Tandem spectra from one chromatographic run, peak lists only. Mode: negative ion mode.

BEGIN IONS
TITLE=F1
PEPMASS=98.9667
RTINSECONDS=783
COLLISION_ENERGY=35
56.027 25
59.013 67
60.993 100
66.008 35
END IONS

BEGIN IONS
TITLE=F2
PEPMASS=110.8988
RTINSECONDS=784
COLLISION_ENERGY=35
89.051 100
93.983 89
95.907 93
107.105 81
END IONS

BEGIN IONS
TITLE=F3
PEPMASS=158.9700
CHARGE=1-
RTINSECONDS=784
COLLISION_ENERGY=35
59.014 100
60.017 2
60.993 2
61.018 4
END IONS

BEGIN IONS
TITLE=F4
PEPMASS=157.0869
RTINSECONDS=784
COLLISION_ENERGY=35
59.014 100
END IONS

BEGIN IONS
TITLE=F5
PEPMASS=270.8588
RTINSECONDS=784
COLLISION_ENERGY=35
59.013 54
59.465 41
61.505 38
78.560 41
104.071 44
115.580 42
160.757 40
173.543 100
190.582 50
209.811 40
END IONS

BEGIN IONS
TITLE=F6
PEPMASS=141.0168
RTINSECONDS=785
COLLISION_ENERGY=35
59.014 100
END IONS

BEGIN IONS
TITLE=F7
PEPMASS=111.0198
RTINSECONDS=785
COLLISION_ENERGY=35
95.027 58
104.061 59
109.061 62
111.020 100
END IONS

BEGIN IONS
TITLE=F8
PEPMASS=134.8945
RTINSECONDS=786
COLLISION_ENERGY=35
59.013 80
99.925 60
134.894 100
END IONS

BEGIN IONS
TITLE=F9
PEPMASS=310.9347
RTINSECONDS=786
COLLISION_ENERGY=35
59.013 100
77.988 27
149.988 32
183.012 90
END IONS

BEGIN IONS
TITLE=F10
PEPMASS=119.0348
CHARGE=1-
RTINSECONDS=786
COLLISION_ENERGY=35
59.014 100
END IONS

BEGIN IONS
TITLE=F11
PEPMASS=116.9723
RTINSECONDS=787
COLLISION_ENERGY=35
53.021 27
59.013 100
59.038 25
73.029 37
103.929 27
END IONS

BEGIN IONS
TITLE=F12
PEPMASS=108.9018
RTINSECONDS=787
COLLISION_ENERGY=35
68.692 93
88.930 96
89.048 87
91.246 82
105.463 100
END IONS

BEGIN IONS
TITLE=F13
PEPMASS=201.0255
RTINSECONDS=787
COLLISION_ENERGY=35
53.099 12
55.534 13
56.550 13
59.013 100
60.427 16
66.092 14
69.670 15
100.562 15
107.387 15
169.822 13
173.554 47
END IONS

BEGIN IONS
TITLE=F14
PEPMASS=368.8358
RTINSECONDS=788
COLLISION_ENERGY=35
59.013 62
132.946 100
133.933 72
139.002 68
274.259 74
END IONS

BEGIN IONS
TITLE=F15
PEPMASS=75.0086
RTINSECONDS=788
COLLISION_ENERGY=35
51.289 87
59.489 78
66.693 78
69.984 69
75.008 100
END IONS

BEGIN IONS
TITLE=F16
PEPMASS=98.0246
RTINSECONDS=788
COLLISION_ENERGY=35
51.356 98
60.140 89
62.656 85
63.264 86
80.631 87
98.024 100
END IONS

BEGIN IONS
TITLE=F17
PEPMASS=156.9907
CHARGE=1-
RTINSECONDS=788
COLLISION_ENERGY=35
59.014 100
END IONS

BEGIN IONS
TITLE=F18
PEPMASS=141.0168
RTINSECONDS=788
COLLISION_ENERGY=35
59.014 100
END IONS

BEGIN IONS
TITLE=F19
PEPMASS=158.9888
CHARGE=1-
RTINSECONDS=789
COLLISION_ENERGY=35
59.014 100
60.017 3
60.993 2
61.018 5
END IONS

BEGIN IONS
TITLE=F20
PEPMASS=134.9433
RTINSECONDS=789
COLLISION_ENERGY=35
59.013 100
64.999 47
99.925 77
END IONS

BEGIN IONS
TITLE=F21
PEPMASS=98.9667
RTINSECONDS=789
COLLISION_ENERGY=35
52.994 30
59.013 75
60.993 100
88.016 34
88.048 33
END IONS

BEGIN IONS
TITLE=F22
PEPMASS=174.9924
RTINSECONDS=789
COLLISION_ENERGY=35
50.107 16
55.581 20
59.014 100
67.465 20
74.083 17
84.190 18
145.894 17
149.612 16
END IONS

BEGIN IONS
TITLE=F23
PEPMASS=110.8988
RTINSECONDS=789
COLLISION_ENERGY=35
59.311 100
64.299 85
75.779 81
84.041 79
84.779 81
97.971 78
END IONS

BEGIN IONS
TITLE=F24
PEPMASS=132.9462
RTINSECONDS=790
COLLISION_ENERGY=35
59.014 100
60.066 17
64.022 13
69.904 13
75.039 14
83.904 13
111.944 16
121.142 14
END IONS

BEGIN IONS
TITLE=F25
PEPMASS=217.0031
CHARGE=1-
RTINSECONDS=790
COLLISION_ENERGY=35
59.014 100
88.924 5
157.123 6
174.992 20
217.002 8
END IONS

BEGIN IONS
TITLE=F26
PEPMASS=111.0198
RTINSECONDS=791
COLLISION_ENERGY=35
85.079 35
95.926 27
103.107 27
111.019 100
END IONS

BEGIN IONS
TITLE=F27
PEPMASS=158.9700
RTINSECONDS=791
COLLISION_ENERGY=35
59.014 100
60.993 2
61.018 5
END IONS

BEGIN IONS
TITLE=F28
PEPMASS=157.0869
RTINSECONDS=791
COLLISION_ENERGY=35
59.014 100
END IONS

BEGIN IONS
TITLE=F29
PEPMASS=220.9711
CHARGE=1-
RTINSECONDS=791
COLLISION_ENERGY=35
59.013 100
188.158 28
191.841 30
196.115 32
END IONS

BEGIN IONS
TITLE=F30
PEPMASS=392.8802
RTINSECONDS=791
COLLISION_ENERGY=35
55.017 20
57.907 20
57.967 22
59.013 100
65.917 18
106.880 20
143.078 20
149.978 30
150.003 38
150.009 23
150.022 29
156.990 26
327.972 21
END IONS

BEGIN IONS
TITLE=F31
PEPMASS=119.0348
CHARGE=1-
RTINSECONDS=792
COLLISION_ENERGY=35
59.014 100
END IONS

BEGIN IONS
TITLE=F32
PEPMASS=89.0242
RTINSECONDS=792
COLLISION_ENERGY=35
52.693 39
58.831 52
89.024 100
END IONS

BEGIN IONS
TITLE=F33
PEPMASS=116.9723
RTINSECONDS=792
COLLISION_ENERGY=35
59.013 100
69.036 52
75.905 33
108.116 34
108.924 51
END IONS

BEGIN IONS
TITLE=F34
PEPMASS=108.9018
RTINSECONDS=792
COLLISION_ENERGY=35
59.895 83
63.884 97
67.065 100
END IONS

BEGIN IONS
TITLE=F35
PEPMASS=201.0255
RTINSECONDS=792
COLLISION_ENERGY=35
55.479 10
59.014 100
59.542 12
64.186 10
81.868 11
89.443 12
121.018 10
122.694 10
END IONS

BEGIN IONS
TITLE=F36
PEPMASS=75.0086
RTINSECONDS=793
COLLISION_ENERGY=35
56.815 74
66.368 71
69.437 63
75.008 100
END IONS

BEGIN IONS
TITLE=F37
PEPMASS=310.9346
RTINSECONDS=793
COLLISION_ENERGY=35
50.948 37
50.956 37
59.013 90
90.936 45
91.030 41
112.078 37
171.112 42
183.012 100
208.168 41
210.015 39
222.151 43
252.946 45
256.867 47
273.773 47
END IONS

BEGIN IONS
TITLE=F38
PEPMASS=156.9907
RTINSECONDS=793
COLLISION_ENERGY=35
59.014 100
END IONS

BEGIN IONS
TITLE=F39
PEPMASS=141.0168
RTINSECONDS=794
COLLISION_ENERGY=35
59.014 100
END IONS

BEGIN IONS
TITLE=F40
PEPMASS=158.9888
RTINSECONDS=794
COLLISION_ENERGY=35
59.014 100
60.017 3
61.018 4
END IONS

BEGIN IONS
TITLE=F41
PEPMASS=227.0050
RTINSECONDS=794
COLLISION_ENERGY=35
59.013 100
148.973 11
155.923 5
166.983 24
END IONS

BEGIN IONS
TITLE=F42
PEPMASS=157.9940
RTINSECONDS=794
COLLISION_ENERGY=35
57.533 2
59.014 100
60.017 26
148.659 2
END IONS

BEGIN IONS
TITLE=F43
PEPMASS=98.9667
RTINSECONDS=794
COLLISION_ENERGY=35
60.491 36
60.993 100
61.382 34
63.518 30
74.096 32
75.077 33
87.159 31
END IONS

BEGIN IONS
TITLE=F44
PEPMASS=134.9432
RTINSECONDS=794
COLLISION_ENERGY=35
52.366 44
53.414 43
55.560 49
58.270 42
59.013 100
60.612 50
63.567 49
88.637 55
END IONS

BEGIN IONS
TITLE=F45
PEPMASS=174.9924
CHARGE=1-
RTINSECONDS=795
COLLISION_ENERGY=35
59.013 100
95.888 15
98.855 18
167.054 17
169.007 16
END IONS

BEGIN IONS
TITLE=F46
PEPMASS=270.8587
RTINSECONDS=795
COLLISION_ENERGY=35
59.013 84
132.946 100
149.181 78
223.252 77
END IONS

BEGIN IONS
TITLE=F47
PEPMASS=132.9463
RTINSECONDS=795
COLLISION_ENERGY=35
54.953 14
59.014 100
71.013 13
73.097 14
END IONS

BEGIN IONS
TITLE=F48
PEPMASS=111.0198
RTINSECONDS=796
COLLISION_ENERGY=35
50.153 42
51.380 43
52.721 46
74.394 48
77.369 49
93.183 54
105.556 56
107.551 42
111.019 100
END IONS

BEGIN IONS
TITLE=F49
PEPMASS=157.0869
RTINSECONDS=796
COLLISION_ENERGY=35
59.014 100
END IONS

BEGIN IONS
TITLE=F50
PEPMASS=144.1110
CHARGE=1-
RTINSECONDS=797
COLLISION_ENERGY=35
60.017 84
61.988 91
91.051 75
123.155 68
144.110 100
END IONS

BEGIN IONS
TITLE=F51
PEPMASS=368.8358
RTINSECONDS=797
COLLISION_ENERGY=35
101.103 63
132.946 100
132.965 67
140.128 72
END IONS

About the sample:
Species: Vibrio cholerae
MS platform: Thermo Fusion Orbitrap
This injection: material: bacterial cells; strain: N16961 background; method: hilic neg; sample source: Bacterial origin; factor: mutanat
Title: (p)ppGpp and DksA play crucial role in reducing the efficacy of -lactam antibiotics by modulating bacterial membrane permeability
